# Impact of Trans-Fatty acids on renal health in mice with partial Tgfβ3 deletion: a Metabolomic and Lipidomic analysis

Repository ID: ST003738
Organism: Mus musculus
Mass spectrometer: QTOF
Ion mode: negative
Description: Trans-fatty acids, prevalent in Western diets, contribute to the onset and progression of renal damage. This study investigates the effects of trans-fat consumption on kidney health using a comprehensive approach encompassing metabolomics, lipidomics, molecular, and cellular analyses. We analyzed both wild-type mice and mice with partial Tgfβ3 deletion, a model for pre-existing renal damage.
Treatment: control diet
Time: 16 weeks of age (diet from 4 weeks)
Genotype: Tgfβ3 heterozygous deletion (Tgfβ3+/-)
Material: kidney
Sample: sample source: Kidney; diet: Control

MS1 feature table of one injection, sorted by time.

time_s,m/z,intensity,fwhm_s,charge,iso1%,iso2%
1490,148.917,9.7e2,75,-,-,-
1490,119.946,9.3e2,14,-,-,-
1490,264.999,8.8e2,25,-,-,-
1491,163.978,1.3e3,86,-,-,-
1491,656.883,1.2e3,369,-,-,-
1491,931.943,1.2e3,929,-,-,-
1491,942.941,9.4e2,53,-,-,-
1492,378.918,3.6e3,611,-,-,-
1492,178.952,1.4e3,59,-,-,-
1492,103.950,9.9e2,13,-,-,-
1492,421.841,8.8e2,17,-,-,-
1493,180.901,2.6e3,47,-,-,-
1493,236.928,1.0e3,6,-,-,-
1493,424.984,1.0e3,125,-,-,-
1494,290.937,1.1e3,21,-,-,-
1494,1004.958,9.9e2,351,-,-,-
1495,225.898,1.0e3,19,-,-,-
1497,129.944,1.1e3,16,-,-,-
1497,123.878,9.0e2,42,-,-,-
1499,322.888,1.5e3,39,-,-,-
1501,161.894,2.5e3,299,-,-,-
1501,954.961,1.1e3,575,-,-,-
1501,139.006,1.1e3,12,-,-,-
1502,373.953,1.7e3,16,-,-,-
1502,324.887,1.2e3,58,-,-,-
1502,385.981,9.4e2,10,-,-,-
1503,170.912,1.0e3,14,-,-,-
1504,233.945,1.2e3,75,-,-,-
1504,666.838,1.1e3,124,-,-,-
1504,163.978,9.2e2,6,-,-,-
1506,160.988,3.2e3,100,-,-,-
1506,135.903,3.2e3,330,-,-,-
1506,222.950,1.4e3,96,-,-,-
1510,306.915,1.1e3,131,-,-,-
1510,236.927,9.5e2,10,-,-,-
1510,293.987,9.3e2,45,-,-,-
1510,1050.937,8.8e2,111,-,-,-
1512,160.976,2.4e3,12,-,-,-
1512,582.879,1.8e3,328,-,-,-
1512,1024.931,1.1e3,12,-,-,-
1512,268.897,9.0e2,135,-,-,-
1513,165.938,1.2e3,138,-,-,-
1513,774.951,1.1e3,598,-,-,-
1513,143.937,1.1e3,76,-,-,-
1513,104.996,9.8e2,19,-,-,-
1513,186.980,9.3e2,26,-,-,-
1513,233.930,9.0e2,11,-,-,-
1513,104.956,9.0e2,10,-,-,-
1515,512.969,1.5e3,194,-,-,-
1515,1012.929,1.0e3,176,-,-,-
1515,236.930,9.7e2,17,-,-,-
1516,160.985,2.7e3,9,-,-,-
1516,116.986,1.6e3,175,-,-,-
1516,179.903,1.3e3,115,-,-,-
1517,514.892,1.8e3,411,-,-,-
1517,1054.954,9.5e2,43,-,-,-
1517,157.931,8.8e2,34,-,-,-
1517,776.959,8.8e2,17,-,-,-
1518,1144.925,2.2e3,231,-,-,-
1518,178.977,1.2e3,5,-,-,-
1519,147.011,1.1e3,256,-,-,-
1520,203.942,1.6e3,31,-,-,-
1520,322.890,1.6e3,201,-,-,-
1520,137.900,1.4e3,52,-,-,-
1520,592.835,8.9e2,38,-,-,-
1521,182.898,8.8e2,16,-,-,-
1522,188.947,1.3e3,22,-,-,-
1522,576.973,9.0e2,37,-,-,-
1522,297.901,9.0e2,19,-,-,-
1524,176.909,1.5e3,280,-,-,-
1524,89.025,1.2e3,6,-,-,-
1524,144.922,8.9e2,6,-,-,-
1525,203.942,1.5e3,79,-,-,-
1525,373.954,1.3e3,9,-,-,-
1526,1040.940,1.2e3,707,-,-,-
1526,299.933,9.7e2,7,-,-,-
1527,180.905,1.8e3,13,-,-,-
1528,170.911,9.7e2,10,-,-,-
1528,96.939,9.3e2,10,-,-,-
1528,134.961,9.1e2,14,-,-,-
1528,225.898,8.9e2,21,-,-,-
1529,61.989,1.6e3,377,-,-,-
1529,388.874,1.4e3,225,-,-,-
1529,456.862,1.3e3,616,-,-,-
1529,336.877,8.8e2,14,-,-,-
1530,199.900,1.1e3,149,-,-,-
1531,177.957,2.1e3,657,-,-,-
1531,576.862,1.2e3,411,-,-,-
1532,362.942,1.7e3,589,-,-,-
1532,129.867,1.6e3,197,-,-,-
1532,303.913,1.3e3,390,-,-,-
1532,806.980,1.1e3,288,-,-,-
1533,105.014,9.7e2,64,-,-,-
1533,104.956,9.4e2,21,-,-,-
1534,219.952,9.7e2,9,-,-,-
1534,776.960,9.4e2,51,-,-,-
1534,236.927,8.8e2,7,-,-,-
1535,310.931,3.6e3,747,-,-,-
1535,68.996,1.4e3,365,-,-,-
1535,250.145,1.4e3,30,-,-,-
1535,178.977,1.2e3,6,-,-,-
1536,912.936,1.6e3,203,-,-,-
1536,306.916,1.2e3,49,-,-,-
1536,118.943,9.6e2,39,-,-,-
1536,560.977,9.2e2,118,-,-,-
1537,129.946,9.1e2,6,-,-,-
1538,341.109,1.5e3,788,-,-,-
1538,724.869,8.9e2,8,-,-,-
1539,188.944,1.5e3,15,-,-,-
1539,462.876,1.4e3,12,-,-,-
1539,650.865,1.3e3,375,-,-,-
1539,974.936,1.2e3,750,-,-,-
1539,152.902,1.2e3,43,-,-,-
1539,318.979,9.8e2,41,-,-,-
1539,510.980,9.5e2,130,-,-,-
1540,160.976,2.5e3,14,-,-,-
1540,371.901,1.1e3,223,-,-,-
1540,354.980,1.1e3,43,-,-,-
1540,624.964,1.0e3,227,-,-,-
1540,411.880,9.9e2,20,-,-,-
1541,160.989,3.1e3,28,-,-,-
1541,180.900,2.4e3,21,-,-,-
1542,175.962,2.2e3,287,-,-,-
1542,200.940,1.6e3,291,-,-,-
1542,924.940,1.2e3,661,-,-,-
1542,129.938,1.2e3,26,-,-,-
1542,524.849,1.2e3,192,-,-,-
1542,305.916,9.0e2,19,-,-,-
1543,120.991,1.0e3,15,-,-,-
1543,103.950,8.9e2,28,-,-,-
1543,278.911,8.8e2,12,-,-,-
1544,202.941,2.6e3,320,-,-,-
1544,950.945,1.5e3,811,-,-,-
1544,1024.940,1.1e3,58,-,-,-
1545,532.017,9.5e2,16,-,-,-
1545,778.954,9.3e2,23,-,-,-
1545,539.896,8.9e2,82,-,-,-
1545,626.969,8.9e2,86,-,-,-
1546,188.948,1.5e3,9,-,-,-
1546,328.955,8.9e2,12,-,-,-
1546,213.916,8.9e2,100,-,-,-
1547,139.005,9.2e2,45,-,-,-
1549,375.951,9.5e2,6,-,-,-
1550,373.953,1.5e3,15,-,-,-
1550,178.952,1.4e3,80,-,-,-
1550,134.988,1.0e3,68,-,-,-
1550,696.968,9.5e2,118,-,-,-
1550,104.956,9.5e2,4,-,-,-
1551,263.868,1.3e3,104,-,-,-
1551,131.969,1.1e3,108,-,-,-
1552,166.924,1.3e3,453,-,-,-
1552,174.908,1.2e3,286,-,-,-
1552,254.934,1.2e3,13,-,-,-
1553,439.889,1.1e3,354,-,-,-
1554,160.976,2.3e3,10,-,-,-
1554,105.014,9.9e2,11,-,-,-
1555,96.939,9.8e2,29,-,-,-
1555,163.978,9.8e2,44,-,-,-
1555,272.960,9.4e2,22,-,-,-
1556,308.980,9.5e2,21,-,-,-
1557,288.936,3.7e3,673,-,-,-
1557,995.938,2.9e3,816,-,-,-
1557,290.935,1.2e3,56,-,-,-
1557,340.204,1.0e3,167,-,-,-
1557,148.951,9.0e2,10,-,-,-
1557,942.942,8.8e2,47,-,-,-
1558,324.887,1.1e3,26,-,-,-
1558,188.933,1.0e3,19,-,-,-
1558,151.896,9.7e2,26,-,-,-
1558,712.836,9.2e2,190,-,-,-
1558,186.980,9.0e2,10,-,-,-
1559,94.919,1.7e3,481,-,-,-
1559,179.903,9.5e2,111,-,-,-
1560,294.953,2.1e3,596,-,-,-
1560,152.898,1.3e3,31,-,-,-
1560,174.997,1.1e3,135,-,-,-
1560,676.967,9.6e2,46,-,-,-
1561,188.947,1.5e3,21,-,-,-
1561,269.131,1.2e3,174,-,-,-
1561,946.950,1.0e3,479,-,-,-
1561,147.961,1.0e3,14,-,-,-
1561,530.865,9.3e2,164,-,-,-
1562,226.966,3.2e3,623,-,-,-
1562,138.907,1.4e3,241,-,-,-
1562,233.946,9.1e2,9,-,-,-
1563,318.979,9.6e2,11,-,-,-
1564,92.903,9.4e2,99,-,-,-
1565,202.939,2.4e3,8,-,-,-
1565,180.903,2.0e3,23,-,-,-
1565,114.949,1.4e3,162,-,-,-
1565,170.912,9.8e2,57,-,-,-
1566,152.901,1.1e3,76,-,-,-
1566,270.977,1.1e3,19,-,-,-
1566,129.943,1.1e3,6,-,-,-
1566,728.809,8.7e2,124,-,-,-
1567,260.916,8.8e2,15,-,-,-
1568,266.151,1.1e3,194,-,-,-
1569,104.996,1.1e3,109,-,-,-
1569,304.983,1.1e3,174,-,-,-
1572,130.888,1.1e3,61,-,-,-
1572,187.944,1.0e3,13,-,-,-
1572,335.863,9.5e2,96,-,-,-
1574,406.862,1.5e3,685,-,-,-
1574,375.951,1.2e3,14,-,-,-
1576,160.988,3.3e3,127,-,-,-
1576,254.935,1.4e3,29,-,-,-
1576,213.916,1.0e3,22,-,-,-
1576,165.938,9.7e2,21,-,-,-
1577,328.955,1.1e3,15,-,-,-
1579,225.898,8.9e2,52,-,-,-
1581,122.932,1.5e3,314,-,-,-
1581,1024.939,1.1e3,47,-,-,-
1581,178.977,1.0e3,13,-,-,-
1582,692.959,1.2e3,294,-,-,-
1582,89.025,9.5e2,17,-,-,-
1582,262.911,9.2e2,27,-,-,-
1583,105.014,1.2e3,126,-,-,-
1583,424.983,9.5e2,9,-,-,-
1583,397.227,9.2e2,41,-,-,-
1583,327.186,9.2e2,20,-,-,-
1583,309.860,8.7e2,23,-,-,-
1584,180.900,2.0e3,17,-,-,-
1584,1012.927,9.0e2,50,-,-,-
1585,704.977,9.5e2,102,-,-,-
1586,176.951,2.8e3,768,-,-,-
1586,228.964,9.1e2,22,-,-,-
1587,462.971,1.2e3,220,-,-,-
1587,376.926,9.3e2,23,-,-,-
1588,372.901,1.4e3,579,-,-,-
1588,674.959,1.1e3,213,-,-,-
1588,904.964,1.1e3,543,-,-,-
1588,148.917,1.0e3,16,-,-,-
1588,150.962,9.2e2,10,-,-,-
1589,151.896,1.2e3,133,-,-,-
1590,90.905,2.0e3,364,-,-,-
1590,178.911,9.2e2,19,-,-,-
1591,278.910,9.5e2,9,-,-,-
1591,207.920,9.2e2,129,-,-,-
1592,188.947,1.7e3,80,-,-,-
1592,560.976,1.0e3,25,-,-,-
1592,139.005,9.2e2,77,-,-,-
1593,321.897,8.8e2,16,-,-,-
1594,94.981,1.1e3,128,-,-,-
1594,330.897,1.1e3,33,-,-,-
1595,191.000,1.0e3,24,-,-,-
1596,324.887,1.2e3,76,-,-,-
1596,143.937,1.1e3,74,-,-,-
1596,328.955,9.1e2,14,-,-,-
1596,375.951,8.8e2,10,-,-,-
1597,188.932,1.0e3,19,-,-,-
1597,996.946,9.7e2,151,-,-,-
1598,385.980,1.1e3,33,-,-,-
1598,355.029,8.8e2,10,-,-,-
1599,213.916,9.6e2,14,-,-,-
1600,147.893,8.9e2,16,-,-,-
1601,728.958,9.1e2,192,-,-,-
1602,272.958,9.4e2,35,-,-,-
1603,137.900,1.3e3,172,-,-,-
1603,222.950,1.1e3,171,-,-,-
1603,191.931,1.1e3,9,-,-,-
1603,225.898,9.0e2,26,-,-,-
1603,104.957,8.9e2,7,-,-,-
1604,170.912,8.9e2,43,-,-,-
1605,246.936,9.6e2,30,-,-,-
1606,203.942,1.6e3,68,-,-,-
1606,306.914,1.3e3,47,-,-,-
1606,186.980,9.4e2,19,-,-,-
1606,692.958,9.3e2,89,-,-,-
1607,123.878,9.4e2,68,-,-,-
1607,778.954,9.1e2,42,-,-,-
1608,116.986,1.5e3,34,-,-,-
1608,213.016,1.1e3,103,-,-,-
1608,131.969,9.4e2,52,-,-,-
1609,134.988,9.8e2,30,-,-,-
1609,165.938,9.7e2,27,-,-,-
1610,93.910,2.9e3,490,-,-,-
1610,154.993,1.6e3,164,-,-,-
1610,398.885,9.9e2,34,-,-,-
1610,240.062,8.8e2,6,-,-,-
1611,473.284,1.4e3,30,-,-,-
1611,626.970,9.6e2,55,-,-,-
1611,199.899,9.5e2,63,-,-,-
1611,129.946,9.5e2,23,-,-,-
1612,388.875,1.4e3,328,-,-,-
1613,180.904,2.3e3,46,-,-,-
1613,233.944,1.0e3,15,-,-,-
1613,398.889,9.1e2,8,-,-,-
1614,180.900,2.0e3,14,-,-,-
1614,746.964,9.7e2,216,-,-,-
1615,236.928,1.1e3,72,-,-,-
1616,164.895,2.6e3,258,-,-,-
1616,150.961,9.6e2,34,-,-,-
1617,178.977,1.4e3,37,-,-,-
1617,303.883,8.9e2,10,-,-,-
1618,165.979,1.0e3,73,-,-,-
1618,560.978,9.6e2,13,-,-,-
1619,308.907,1.0e3,42,-,-,-
1619,272.961,9.8e2,13,-,-,-
1620,173.909,1.0e3,238,-,-,-
1620,184.920,9.5e2,8,-,-,-
1620,141.890,9.5e2,93,-,-,-
1620,376.927,9.1e2,34,-,-,-
1621,264.999,9.7e2,97,-,-,-
1622,306.913,1.0e3,27,-,-,-
1622,305.916,9.2e2,50,-,-,-
1623,510.981,9.1e2,46,-,-,-
1623,424.983,9.0e2,24,-,-,-
1624,260.917,8.8e2,26,-,-,-
1626,129.937,1.6e3,59,-,-,-
1626,233.941,1.1e3,13,-,-,-
1626,335.862,9.0e2,34,-,-,-
1629,272.958,9.6e2,6,-,-,-
1631,294.988,1.9e3,208,-,-,-
1631,154.992,1.7e3,65,-,-,-
1631,152.979,1.0e3,20,-,-,-
1631,374.987,8.9e2,23,-,-,-
1632,233.946,1.2e3,12,-,-,-
1632,191.931,1.0e3,9,-,-,-
1633,644.850,1.1e3,506,-,-,-
1633,148.917,9.1e2,27,-,-,-
1634,330.897,9.8e2,53,-,-,-
1634,109.029,8.9e2,5,-,-,-
1635,172.868,1.3e3,576,-,-,-
1635,219.931,1.2e3,82,-,-,-
1635,263.869,1.2e3,46,-,-,-
1636,304.984,8.9e2,11,-,-,-
1636,560.977,8.9e2,15,-,-,-
1637,227.967,9.0e2,43,-,-,-
1637,225.898,8.8e2,20,-,-,-
1640,398.884,1.0e3,97,-,-,-
1640,152.902,8.8e2,14,-,-,-
1641,129.946,9.8e2,20,-,-,-
1641,191.000,9.4e2,17,-,-,-
1642,97.005,9.8e2,99,-,-,-
1643,235.999,1.6e3,626,-,-,-
1645,165.041,9.2e2,14,-,-,-
1646,160.976,2.3e3,19,-,-,-
1646,86.977,1.4e3,280,-,-,-
1646,233.945,9.5e2,8,-,-,-
1649,163.978,1.1e3,169,-,-,-
1649,225.897,9.3e2,12,-,-,-
1650,1024.946,1.1e3,59,-,-,-
1650,96.939,9.5e2,9,-,-,-
1652,157.931,1.0e3,150,-,-,-
1652,262.911,9.9e2,72,-,-,-
1653,233.942,1.0e3,12,-,-,-
1655,116.986,1.6e3,60,-,-,-
1656,268.897,1.0e3,213,-,-,-
1657,182.898,1.1e3,150,-,-,-
1657,742.955,9.4e2,98,-,-,-
1657,278.911,8.9e2,20,-,-,-
1657,190.978,8.8e2,19,-,-,-
1660,219.966,1.2e3,11,-,-,-
1660,340.204,8.9e2,46,-,-,-
1661,178.977,1.4e3,18,-,-,-
1661,188.934,1.2e3,17,-,-,-
1661,294.886,9.2e2,14,-,-,-
1662,522.964,9.9e2,8,-,-,-
1663,89.024,9.0e2,6,-,-,-
1665,179.013,8.9e2,16,-,-,-
1666,305.916,9.3e2,25,-,-,-
1667,179.904,1.0e3,206,-,-,-
1668,178.953,1.3e3,105,-,-,-
1668,152.899,1.1e3,42,-,-,-
1668,225.898,9.4e2,33,-,-,-
1668,119.946,8.8e2,24,-,-,-
1669,145.896,1.9e3,208,-,-,-
1669,592.836,1.2e3,174,-,-,-
1669,170.912,8.8e2,13,-,-,-
1670,236.931,1.1e3,7,-,-,-
1671,213.916,1.2e3,23,-,-,-
1671,718.852,9.1e2,63,-,-,-
1672,160.976,2.2e3,9,-,-,-
1672,306.915,1.2e3,155,-,-,-
1673,260.916,9.1e2,15,-,-,-
1674,207.921,1.1e3,110,-,-,-
1674,336.875,9.1e2,16,-,-,-
1676,290.936,1.1e3,249,-,-,-
1676,734.826,9.3e2,7,-,-,-
1677,310.962,1.1e3,15,-,-,-
1677,236.929,9.0e2,15,-,-,-
1678,524.849,1.2e3,194,-,-,-
1678,291.885,1.0e3,16,-,-,-
1678,318.979,8.9e2,31,-,-,-
1679,678.961,9.3e2,54,-,-,-
1680,372.974,9.9e2,232,-,-,-
1680,173.909,9.7e2,22,-,-,-
1681,374.953,1.1e3,8,-,-,-
1681,134.988,9.6e2,34,-,-,-
1682,180.905,1.8e3,10,-,-,-
1682,147.963,1.4e3,353,-,-,-
1682,666.838,1.1e3,298,-,-,-
1682,264.999,9.0e2,19,-,-,-
1683,119.931,9.7e2,12,-,-,-
1685,178.993,1.3e3,442,-,-,-
1685,174.996,8.9e2,24,-,-,-
1687,150.961,9.7e2,22,-,-,-
1687,530.868,9.2e2,19,-,-,-
1688,104.996,9.3e2,60,-,-,-
1688,92.902,8.9e2,28,-,-,-
